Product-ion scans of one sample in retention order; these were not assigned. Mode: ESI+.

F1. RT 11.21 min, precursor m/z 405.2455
LARGE (above 25% of base peak): m/z 303.1807 375.2505 170.1410
SMALL (below 25%): m/z 291.1935 321.1914 169.1331 219.1238 135.0663 155.1178 220.1076 274.1667 318.1804 247.1180

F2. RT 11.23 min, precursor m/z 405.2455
LARGE (above 25% of base peak): m/z 303.1992 375.2782
SMALL (below 25%): m/z 170.1571 387.3878 169.1436 331.2897

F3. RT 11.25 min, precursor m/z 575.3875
LARGE (above 25% of base peak): m/z 558.4349
SMALL (below 25%): m/z 515.3820 559.4480 557.7701 567.0205 528.0959

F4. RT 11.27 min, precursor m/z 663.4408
LARGE (above 25% of base peak): m/z 646.4952 603.4527 607.4385
SMALL (below 25%): m/z 645.8680 655.1269 551.3542 647.3780

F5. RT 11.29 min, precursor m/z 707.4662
LARGE (above 25% of base peak): m/z 690.4691 647.4940 691.5320
SMALL (below 25%): m/z 698.9479 677.3706

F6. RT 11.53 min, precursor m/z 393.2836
LARGE (above 25% of base peak): m/z 309.1999 375.2465 308.1965
SMALL (below 25%): m/z 149.0594 119.0851 333.2383 261.1457 337.0226 307.1839 123.0802 207.1127 208.1153 233.1503 291.1878 140.1431 281.2093 224.1400 225.1405 271.1313 109.1009 290.1830 229.1198

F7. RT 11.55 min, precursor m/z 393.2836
LARGE (above 25% of base peak): m/z 376.3058 375.3146
SMALL (below 25%): m/z 393.2783 309.1978 308.2013 335.2284 357.3818 347.3075 261.2249 333.2247 271.1725 337.1494 119.0820 199.1954 281.2646 275.2294 291.3365 149.1372

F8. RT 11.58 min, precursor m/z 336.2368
LARGE (above 25% of base peak): m/z 264.1572 318.2747 266.1806 234.1535 149.0605 233.1490 163.1470 120.0877 265.1769 150.0625 135.0790 185.1583 195.1938 94.0005 152.0693 261.1521 103.0370 143.8347 141.1309 95.1087 141.9347

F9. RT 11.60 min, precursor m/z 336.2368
LARGE (above 25% of base peak): m/z 291.3437 318.2381
SMALL (below 25%): m/z 319.3149 280.3415 196.1674 300.3515 235.2022 266.2443 264.2315 278.2714 304.2237 292.3148 252.1727 176.9993 234.1008 220.1140 301.3768 265.2257 179.1725 308.3285 115.1351 258.3032

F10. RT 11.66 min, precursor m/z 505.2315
LARGE (above 25% of base peak): m/z 393.3123 487.4447 227.1264 488.3887
SMALL (below 25%): m/z 459.4199 496.6597 447.3485 486.7679 467.3759 369.0120 469.3253 449.0457 383.1091 460.3415 418.3812 399.2999 375.0879 497.4569 477.5375 445.1614 364.4054 470.1948

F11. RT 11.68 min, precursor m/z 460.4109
LARGE (above 25% of base peak): m/z 348.2870 321.2492
SMALL (below 25%): m/z 140.1006 347.4236 443.3491 349.3111 442.2323 227.2609 415.3087 397.3045 379.1906 388.2715

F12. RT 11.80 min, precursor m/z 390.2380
LARGE (above 25% of base peak): m/z 306.2012
SMALL (below 25%): m/z 307.1158 362.1926 223.1114 372.2645 288.1635

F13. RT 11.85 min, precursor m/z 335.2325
LARGE (above 25% of base peak): m/z 317.2227 265.2332 303.2888 195.1614
SMALL (below 25%): m/z 233.2480 229.2237 299.2387 89.1171 177.1515 223.2521 133.1254 307.3134 289.2467 119.0192 318.2471 149.1358 277.2538 261.2266 217.1863 279.2757 293.1985 191.1348

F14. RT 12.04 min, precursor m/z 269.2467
LARGE (above 25% of base peak): m/z 109.1008 123.1165 137.1322 269.2442 149.1321 191.1791 95.0850 163.1477 127.1114 151.1478 135.1166 121.1008 147.0800
SMALL (below 25%): m/z 233.2258 111.1164 177.1634 149.0593 97.1007 107.0851 193.1945 91.0537 165.1635

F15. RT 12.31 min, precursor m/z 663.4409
LARGE (above 25% of base peak): m/z 646.4001 603.4302 607.4185
SMALL (below 25%): m/z 655.1356 551.3708 647.0015 633.4348 585.1609

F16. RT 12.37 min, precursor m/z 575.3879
LARGE (above 25% of base peak): m/z 558.3040
SMALL (below 25%): m/z 515.3463 559.3491 566.8727 556.8934

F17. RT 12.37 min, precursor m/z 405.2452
LARGE (above 25% of base peak): m/z 303.1807 375.2505 170.1411
SMALL (below 25%): m/z 291.1936 169.1332 321.1913 219.1238 155.1176 135.0663 220.1076

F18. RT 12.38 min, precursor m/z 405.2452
LARGE (above 25% of base peak): m/z 303.1741 375.2636
SMALL (below 25%): m/z 170.1402 169.1794 387.3007 331.2775 348.2821

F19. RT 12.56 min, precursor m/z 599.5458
LARGE (above 25% of base peak): m/z 487.4745 460.4651
SMALL (below 25%): m/z 486.5868 581.5581 140.1252 488.4553 348.3357 569.7866 582.4506 374.3761

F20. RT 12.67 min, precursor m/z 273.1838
LARGE (above 25% of base peak): m/z 255.1927
SMALL (below 25%): m/z 217.1187 149.0899 203.2166 177.1759 135.1039 245.2201 189.2076 215.1667 163.1826 231.2010 256.1061 229.1400 151.1887 201.1311 199.0879 227.1140 213.1297 175.1397 187.1383 191.1499 185.1073

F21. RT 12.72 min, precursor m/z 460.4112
LARGE (above 25% of base peak): m/z 348.2971 321.2596
SMALL (below 25%): m/z 443.2951 349.2779 140.1536 442.3220 347.2829 415.2726 227.2508 404.3430 451.4092 397.3123 425.2878 322.3025 209.2069 403.2730 235.2534 444.2880 123.1643 141.1681 416.2969 387.3917

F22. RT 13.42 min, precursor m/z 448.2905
LARGE (above 25% of base peak): m/z 390.1815 439.8829
SMALL (below 25%): m/z 430.2378 431.2204 403.0728 342.2323 385.3491 308.2478 341.2029 141.0898 413.2677 335.1971 290.2263 340.2514 393.2224 388.2259 219.0974 336.1637 99.1104 360.3197 412.2496 431.9536

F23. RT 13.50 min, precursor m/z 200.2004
LARGE (above 25% of base peak): m/z 183.2068 182.1184
SMALL (below 25%): m/z 116.1552 158.9892 140.0279 144.1786 158.1979 110.9553 172.1938 59.0378 126.0005 124.1080 67.9339 139.1700

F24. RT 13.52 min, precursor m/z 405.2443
LARGE (above 25% of base peak): m/z 303.2035 375.2585 170.1390
SMALL (below 25%): m/z 169.1427 387.3361 331.1999

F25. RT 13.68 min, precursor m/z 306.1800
LARGE (above 25% of base peak): m/z 306.1808
SMALL (below 25%): m/z 222.1235 213.2405 223.1075 212.2372 91.0536 92.0570

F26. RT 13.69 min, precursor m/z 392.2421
LARGE (above 25% of base peak): m/z 392.2440 308.1860 307.1838
SMALL (below 25%): m/z 306.1807 374.2433 309.1734 364.2517 290.1826 380.8136 225.1108 137.0174 302.9860 124.8744

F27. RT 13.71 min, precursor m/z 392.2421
LARGE (above 25% of base peak): m/z 374.2756 308.2001 307.2314
SMALL (below 25%): m/z 306.2564 290.2040 309.1681 289.2339 364.2916 363.2789 224.1340 375.2335 262.2337 170.1855 225.1341 223.1391

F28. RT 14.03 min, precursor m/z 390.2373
LARGE (above 25% of base peak): m/z 306.1993
SMALL (below 25%): m/z 307.1489 362.2634 223.1239 372.3500

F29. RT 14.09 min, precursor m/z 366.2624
LARGE (above 25% of base peak): m/z 348.2955 349.2321
SMALL (below 25%): m/z 331.3505 297.1438 330.3366 321.3442 308.2188 320.3126 306.3413 311.2624 334.3123 149.0095 245.0921 244.1639 221.2614 293.2288 239.1875 234.1254 303.2137 254.2714 309.1418 325.2530

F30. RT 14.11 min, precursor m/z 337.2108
LARGE (above 25% of base peak): m/z 319.2868
SMALL (below 25%): m/z 301.2303 320.3209 191.1821 281.1725 209.1841 177.1718 109.0786 151.1440 302.3158 125.1642 251.1961 283.2829 195.1801 223.2420 263.2408 279.2558 123.1607 235.2033 179.2005 249.2694 193.2277

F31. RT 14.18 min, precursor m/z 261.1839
LARGE (above 25% of base peak): m/z 191.1182 243.1838
SMALL (below 25%): m/z 177.1064 107.1294 149.0674 205.1103 187.0865 203.0838 163.0788 135.1139 201.1808 139.1664 215.1909 233.2255 217.1479 175.1599 219.2265 189.1627 151.1565 165.1830 159.1759 121.1545

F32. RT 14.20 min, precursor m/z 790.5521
LARGE (above 25% of base peak): m/z 227.2003
SMALL (below 25%): m/z 605.5491 133.0857 177.1119 271.2261 255.2316

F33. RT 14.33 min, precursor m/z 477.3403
LARGE (above 25% of base peak): m/z 390.2458
SMALL (below 25%): m/z 459.3729 460.3445 419.3699 432.3448 389.3433 431.3727 445.3026 421.2525 418.3108 365.3003 417.4338

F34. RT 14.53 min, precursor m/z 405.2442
LARGE (above 25% of base peak): m/z 303.1809 375.2507 170.1411
SMALL (below 25%): m/z 291.1937 169.1333 321.1913 219.1235 135.0663 220.1074 155.1175 274.1680 151.1226 251.1975

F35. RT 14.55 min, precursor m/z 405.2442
LARGE (above 25% of base peak): m/z 303.2232 375.2674
SMALL (below 25%): m/z 170.1325 387.3367 169.1465 331.2964

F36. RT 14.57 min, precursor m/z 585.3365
LARGE (above 25% of base peak): m/z 371.1711 216.1110
SMALL (below 25%): m/z 538.3403 298.1635 568.3997 567.5936 159.0093 453.3335 331.2567 397.3042 416.3238 324.2718 242.0931 123.1371 540.4036 372.3118 573.8878 254.9884 410.1245 202.0131 577.3799 522.3917

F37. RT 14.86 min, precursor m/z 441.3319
LARGE (above 25% of base peak): m/z 315.1671
SMALL (below 25%): m/z 423.3546 432.9826 381.2882 334.7263 291.2214 424.3995 396.3058 335.3335 133.0600 378.1436 309.1856 385.3235 395.2740 405.3405 209.1619 227.1516 383.2818 391.7682 315.9875 397.4127 255.2106

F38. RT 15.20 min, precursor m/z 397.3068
LARGE (above 25% of base peak): m/z 271.1797 379.3813
SMALL (below 25%): m/z 355.3093 275.2598 351.2623 337.3763 341.2476 309.3409 149.0909 361.3172 291.3630 219.2361 323.2231 297.1709 333.3910 352.3865 225.2050 165.1328 380.3339 208.2346 233.2395 207.2313

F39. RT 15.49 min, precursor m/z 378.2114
LARGE (above 25% of base peak): m/z 360.3077 361.3021 304.2659 333.3416
SMALL (below 25%): m/z 228.1949 322.2551 346.3065 332.2848 122.9972 97.1173 115.1068 308.3252 113.1083 227.2331 99.1209 343.3110 195.0392 137.0367 350.4015 248.2321 302.3698 318.3607

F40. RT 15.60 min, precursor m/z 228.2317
LARGE (above 25% of base peak): m/z 211.1128 193.1786 175.1544
SMALL (below 25%): m/z 210.2498 95.0967 170.1780 200.2330 151.1245 134.0531 166.1334 165.1902 155.1665 57.0014 186.1295 144.0700 113.0926 137.1791 133.1091 121.1509 193.8116 88.1166 119.1257

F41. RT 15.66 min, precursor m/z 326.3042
LARGE (above 25% of base peak): m/z 298.2953 308.2475 309.2626 183.0611
SMALL (below 25%): m/z 270.2273 299.2743 251.0141 281.2693 205.1836 256.3085 267.2226 268.3357 197.2361 265.3237 285.3025 266.3096 252.1900 200.2245 273.2870 283.3033 207.2279 221.1497

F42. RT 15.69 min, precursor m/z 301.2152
LARGE (above 25% of base peak): m/z 217.1085 283.2382 245.1258
SMALL (below 25%): m/z 189.1884 149.0509 201.1955 243.2608 264.3268 255.2650 179.1279 231.1545 135.0982 273.2242 175.1185 203.1252 259.2801 241.2960 240.2902 227.1796 284.2763 137.1040 257.2246

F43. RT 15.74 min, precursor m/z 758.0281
LARGE (above 25% of base peak): m/z 740.4038 657.8929 741.5493
SMALL (below 25%): m/z 340.0086 636.1694 721.4329 646.5889 569.4601 227.2755 255.1223 656.5159 518.3410 700.3634 645.6895 429.3326 281.0620 713.5179 712.7117 698.3073 723.7136 727.4236 722.5798

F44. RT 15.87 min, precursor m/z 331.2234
LARGE (above 25% of base peak): m/z 261.1838
SMALL (below 25%): m/z 313.2752 303.3234 149.1003 209.1569 275.2786 205.1462 285.2893 271.2256 203.1238 314.2481 219.1534 229.1680 247.2545 253.0867 262.2316 279.0893 273.2733 289.2755 257.2906 233.2037 287.2584

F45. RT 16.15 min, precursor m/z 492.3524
LARGE (above 25% of base peak): m/z 405.2341
SMALL (below 25%): m/z 392.7891 380.3627 474.4409 475.3019 483.6780 379.3181 447.2936 364.3766 456.4702 363.3441 429.3626 446.4335 460.3253 457.3770 436.2474 484.3286 445.4526 434.5016 362.2991 138.1025 220.2171

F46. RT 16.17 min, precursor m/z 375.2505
LARGE (above 25% of base peak): m/z 291.2144 274.1767 259.1599
SMALL (below 25%): m/z 318.2104 357.2690 317.2323 292.2102 358.3752 331.2745 315.2939 293.1924 217.2395 290.2552 330.3181 301.1765 319.2111 275.1900 232.1637 329.3061 302.1838 333.3193 253.2353

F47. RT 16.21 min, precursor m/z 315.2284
LARGE (above 25% of base peak): m/z 297.2415 117.0852 298.2731 259.2074
SMALL (below 25%): m/z 193.1671 149.1190 231.1907 203.2142 245.2414 209.2022 241.2302 165.1608 287.2508 195.1758 269.2984 257.1541 271.2567 273.2597 121.0896 227.2235 229.2289 119.1001

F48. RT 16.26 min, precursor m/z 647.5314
LARGE (above 25% of base peak): m/z 535.4106 508.4104 600.5541
SMALL (below 25%): m/z 629.5098 563.3857 630.5871 536.4526 545.3802 526.4747 547.5968 396.2864 546.4658 601.4965 509.4729 564.3923 591.4443 534.4297 573.4141 638.7448 461.4742 548.4554 489.3208

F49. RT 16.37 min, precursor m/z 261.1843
LARGE (above 25% of base peak): m/z 261.1843 243.1843 191.1011 177.1121
SMALL (below 25%): m/z 149.0674 163.1122 107.0491 205.1908 135.0536 217.2426 203.1213 219.1812 89.0499 189.1611 233.2063 123.1514 201.1802 244.0928 187.1814 109.0479 165.1254 175.1953

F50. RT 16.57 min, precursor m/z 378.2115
LARGE (above 25% of base peak): m/z 360.4384 228.2714 361.4001 304.2780 227.2419 333.2928
SMALL (below 25%): m/z 332.3586 113.0953 99.1033 248.0387 234.2441 115.0917 346.3623 308.2881 305.2097 157.1584 343.2717 195.0887 303.3532 322.3349 297.2171 123.0847

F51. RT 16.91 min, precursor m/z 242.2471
LARGE (above 25% of base peak): m/z 224.2033 225.1888 207.1352
SMALL (below 25%): m/z 206.1682 189.2198 215.2123 196.1979 201.1380 144.0733 123.1427 214.2041 151.1685 97.0555 186.2284 143.0711 184.2285 200.2057 187.1397 199.1732 173.0560 83.1024 137.1524

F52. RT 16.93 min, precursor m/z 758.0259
LARGE (above 25% of base peak): m/z 740.7094 340.0789 741.6855 723.5115 255.1807 739.9206
SMALL (below 25%): m/z 646.6364 722.7144 503.2180 429.1316 700.6397 652.9617 712.5306 281.1875 677.5593 721.8825 749.2088 645.5404 698.4417 718.3490 519.3239 469.3865

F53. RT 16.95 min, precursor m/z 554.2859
LARGE (above 25% of base peak): m/z 413.2829 537.3646
SMALL (below 25%): m/z 227.1490 509.3869 536.3351 255.1726 491.3892 519.2686 508.4304 511.3600 354.3763 496.4599 414.1894

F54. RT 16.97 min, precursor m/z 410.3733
LARGE (above 25% of base peak): m/z 392.3303 350.4010 393.2827 352.3787
SMALL (below 25%): m/z 365.3299 369.1870 374.3120 289.2176 288.2736 375.3248 351.3056 364.3478 250.2830 322.3405 312.3647 354.4022 326.7680 402.2783 366.4153 347.4023 378.3608 281.2161

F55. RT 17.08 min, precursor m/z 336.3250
LARGE (above 25% of base peak): m/z 319.2990 336.3220 301.2883 95.0851 109.1009 123.1166
SMALL (below 25%): m/z 97.1007 135.1167 121.1010 114.0910 149.1324 147.1166 111.1164 116.1066 175.1478 161.1322 137.1324 98.0959 133.1012 128.1071 163.1479 156.1381

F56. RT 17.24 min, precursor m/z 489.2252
LARGE (above 25% of base peak): m/z 471.3903 383.1668 472.3448 293.1806 369.2162 433.1684
SMALL (below 25%): m/z 377.3230 480.8457 265.1573 229.1391 105.1201 119.0853 351.3820 453.4090 255.2101 431.3052 203.1687 247.1282 443.3993 207.1837 404.4115 474.4335

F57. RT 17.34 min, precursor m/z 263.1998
LARGE (above 25% of base peak): m/z 245.2112 263.2029 175.1305
SMALL (below 25%): m/z 149.0886 123.1619 179.1133 135.0846 151.1534 189.1096 163.2016 165.1462 193.1936 161.1627 207.1893 177.1641 205.1797 137.1248 235.2897 246.1344 219.2204 191.1586 95.1118

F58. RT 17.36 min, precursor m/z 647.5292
LARGE (above 25% of base peak): m/z 647.5366 535.4232 508.3878
SMALL (below 25%): m/z 600.5584 629.5105 630.4944 536.5589 509.4124 601.6063 526.4194 534.5286 638.9626 631.5494 396.3217 460.4581 587.4366 589.6284 517.4620 184.1167 584.4199 140.1151 488.4946

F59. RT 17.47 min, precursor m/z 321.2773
LARGE (above 25% of base peak): m/z 303.2644 321.2742 209.1516
SMALL (below 25%): m/z 237.2830 285.2767 304.2787 265.2556 263.2464 275.2794 151.1891 195.0743 109.0566 123.0967 149.1046 251.1337 247.2321 219.1873 137.1357 223.2228 293.3143 193.0056 191.1692

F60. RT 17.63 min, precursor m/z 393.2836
LARGE (above 25% of base peak): m/z 376.2609 375.3582
SMALL (below 25%): m/z 337.2046 357.2515 271.1396 335.3343 323.2220 319.2079 251.2639 333.2891 348.2500 149.0504 309.1834 263.2028 361.2969 249.1619 265.2423 262.2527 250.1749 295.3262 305.3721 123.0873

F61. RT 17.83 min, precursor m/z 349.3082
LARGE (above 25% of base peak): m/z 331.3230
SMALL (below 25%): m/z 123.1292 149.1524 109.1240 191.1820 151.1917 291.2416 95.1050 313.2643 97.0984 137.1182 125.1274 111.1315 133.0728 179.1995 167.1832 147.1276 187.1597 193.1607 289.2385 303.2956 119.1298

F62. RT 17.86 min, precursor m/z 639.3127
LARGE (above 25% of base peak): m/z 583.2480 639.3105 611.3243
SMALL (below 25%): m/z 369.1815 582.2443 527.1852 526.1821 433.1528 394.0888 255.2315 377.0898 395.0903 256.2346 555.2620 181.0256 313.1184 393.0848 235.1241 621.3093 197.0729 387.1921 253.1342

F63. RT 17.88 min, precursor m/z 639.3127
LARGE (above 25% of base peak): m/z 583.2944 611.3730
SMALL (below 25%): m/z 582.3940 622.4736 369.1891 527.2536 621.3990 581.5995 433.1395 584.0369 526.0936

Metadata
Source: Homo sapiens
Instrument: LTQ Orbitrap Velos
Study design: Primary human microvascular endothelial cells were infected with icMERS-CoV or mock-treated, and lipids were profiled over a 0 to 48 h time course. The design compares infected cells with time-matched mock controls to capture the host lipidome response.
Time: 0 h
Material: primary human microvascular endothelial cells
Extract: MPLEx chloroform phase (lipids)
Treatment: icMERS-CoV infection
Method: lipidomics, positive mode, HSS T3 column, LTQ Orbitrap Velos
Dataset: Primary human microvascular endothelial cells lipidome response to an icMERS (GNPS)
